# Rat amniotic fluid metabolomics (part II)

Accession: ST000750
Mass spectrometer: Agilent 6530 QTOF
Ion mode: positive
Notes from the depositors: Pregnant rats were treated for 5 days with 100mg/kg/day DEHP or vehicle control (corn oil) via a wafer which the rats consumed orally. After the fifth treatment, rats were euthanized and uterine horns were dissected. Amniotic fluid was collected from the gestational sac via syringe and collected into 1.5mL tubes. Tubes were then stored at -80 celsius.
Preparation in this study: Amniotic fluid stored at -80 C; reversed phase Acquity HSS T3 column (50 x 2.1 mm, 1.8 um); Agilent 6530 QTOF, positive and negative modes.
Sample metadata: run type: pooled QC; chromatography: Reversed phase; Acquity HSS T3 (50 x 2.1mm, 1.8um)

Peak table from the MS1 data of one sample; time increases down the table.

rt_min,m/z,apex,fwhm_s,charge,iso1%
29.29,157.091,2.5e3,73,-,-
29.29,309.264,2.5e3,4,-,-
29.30,147.963,2.9e3,7,-,-
29.30,295.244,2.7e3,5,-,-
29.33,295.242,2.8e3,17,-,-
29.33,133.971,2.1e3,9,-,-
29.33,156.994,3.6e3,40,-,-
29.33,159.006,2.6e3,19,-,-
29.33,128.985,2.3e3,3,-,-
29.34,147.958,2.8e3,8,-,-
29.34,155.136,2.6e3,73,-,-
29.34,925.012,2.1e3,30,-,-
29.36,159.992,3.7e3,73,-,-
29.38,185.125,3.9e3,5,-,-
29.38,698.788,2.0e3,9,-,-
29.39,186.008,3.0e3,5,-,-
29.39,128.980,1.9e3,3,-,-
29.40,117.954,2.3e3,3,-,-
29.43,169.089,2.0e3,5,-,-
29.45,127.983,5.4e3,9,-,-
29.46,923.263,2.8e3,73,-,-
29.46,139.993,2.8e3,7,-,-
29.47,892.957,4.3e3,49,-,-
29.48,272.983,2.4e3,6,-,-
29.48,92.961,2.1e3,30,-,-
29.48,188.992,3.4e3,38,-,-
29.48,698.802,2.3e3,11,-,-
29.50,793.844,5.7e3,33,1,57
29.50,893.963,2.5e3,64,1,48
29.51,891.953,6.9e3,50,-,-
29.53,922.266,8.6e3,73,-,-
29.54,112.005,2.2e3,71,-,-
29.56,185.128,4.3e3,15,-,-
29.56,309.260,2.8e3,36,-,-
29.56,188.000,2.6e3,73,-,-
29.56,698.784,2.1e3,16,-,-
29.57,182.988,3.1e3,17,-,-
29.57,117.955,2.6e3,33,-,-
29.58,304.311,3.0e3,73,-,-
29.58,877.968,4.5e3,73,-,-
29.58,147.958,2.7e3,10,-,-
29.58,272.984,2.7e3,8,-,-
29.59,336.282,3.1e3,63,-,-
29.59,906.006,2.0e3,52,-,-
29.60,337.296,2.0e3,6,-,-
29.61,305.065,2.2e3,5,-,-
29.62,178.964,1.9e3,19,-,-
29.64,168.028,2.0e3,27,-,-
29.65,878.971,2.8e3,73,-,-
29.65,295.244,2.8e3,10,-,-
29.65,128.985,2.2e3,11,-,-
29.66,295.241,3.1e3,21,-,-
29.67,229.971,3.1e3,42,-,-
29.68,272.990,2.5e3,6,-,-
29.68,323.282,2.3e3,22,-,-
29.68,215.007,1.9e3,19,-,-
29.69,167.076,5.8e3,31,-,-
29.69,147.962,3.2e3,14,-,-
29.69,173.972,3.1e3,10,-,-
29.70,713.770,8.5e3,24,1,55
29.74,127.957,6.7e3,8,-,-
29.75,133.973,2.0e3,4,-,-
29.76,188.935,7.1e3,73,-,-
29.76,92.468,4.3e3,73,-,-
29.76,693.734,2.3e3,14,-,-
29.76,901.977,2.0e3,26,-,-
29.77,144.070,2.3e3,9,-,-
29.77,178.965,2.0e3,14,-,-
29.78,156.994,3.7e3,33,-,-
29.78,86.953,1.9e3,73,-,-
29.81,360.391,4.5e3,73,-,-
29.82,146.963,2.0e3,28,-,-
29.83,127.982,5.3e3,8,-,-
29.83,159.005,2.7e3,17,-,-
29.83,906.007,2.2e3,24,-,-
29.83,128.982,1.9e3,12,-,-
29.84,323.286,1.9e3,7,-,-
29.85,901.981,2.1e3,12,-,-
29.86,185.127,4.0e3,18,-,-
29.86,272.987,2.6e3,13,-,-
29.86,925.988,2.5e3,23,-,-
29.87,182.988,2.8e3,7,-,-
29.87,930.016,2.6e3,71,1,62
29.87,305.057,2.3e3,7,-,-
29.88,127.970,6.2e3,4,-,-
29.88,647.722,2.6e3,9,1,53
29.89,970.027,1.9e3,73,1,75
29.90,88.946,3.5e3,73,-,-
29.92,947.022,4.5e3,30,1,46
29.93,596.480,2.0e3,10,2,69
